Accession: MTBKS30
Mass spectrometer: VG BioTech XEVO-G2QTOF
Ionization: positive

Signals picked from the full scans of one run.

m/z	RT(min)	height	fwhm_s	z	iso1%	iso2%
154.986	4.70	1.2e2	1	-	-	-
253.141	4.70	2.5e2	2	-	-	-
169.087	4.70	2.1e2	2	-	-	-
141.093	4.70	1.3e2	3	-	-	-
184.983	4.70	1.3e2	1	-	-	-
441.304	4.70	1.1e2	3	-	-	-
248.210	4.70	1.5e2	1	-	-	-
552.223	4.71	2.0e2	1	-	-	-
141.959	4.71	1.4e2	1	-	-	-
739.338	4.71	1.6e2	1	-	-	-
342.154	4.71	1.4e2	1	-	-	-
202.954	4.72	2.4e2	1	-	-	-
592.301	4.72	1.4e2	1	-	-	-
409.171	4.72	1.3e2	2	-	-	-
551.247	4.72	2.6e2	1	-	-	-
143.070	4.72	1.8e2	2	-	-	-
267.175	4.72	1.4e2	2	-	-	-
236.140	4.72	1.1e2	3	-	-	-
130.970	4.72	2.6e2	6	-	-	-
156.966	4.72	1.5e2	1	-	-	-
552.242	4.73	2.5e2	2	-	-	-
241.203	4.73	2.4e2	2	-	-	-
155.103	4.73	1.6e2	1	-	-	-
569.226	4.73	1.2e2	3	-	-	-
435.259	4.73	1.2e2	2	-	-	-
133.100	4.73	2.8e2	4	-	-	-
192.145	4.73	1.9e2	2	-	-	-
190.958	4.73	1.4e2	1	-	-	-
184.986	4.73	2.2e2	3	-	-	-
407.256	4.73	2.1e2	1	-	-	-
89.506	4.73	1.5e2	6	-	-	-
421.178	4.74	2.2e2	1	-	-	-
453.267	4.74	1.8e2	3	-	-	-
209.156	4.74	3.3e2	3	-	-	-
191.149	4.74	3.2e2	2	-	-	-
102.033	4.74	2.2e2	2	-	-	-
133.104	4.76	1.8e2	3	-	-	-
90.504	4.76	1.4e2	3	-	-	-
611.181	4.77	1.2e2	3	-	-	-
421.183	4.77	1.1e2	1	-	-	-
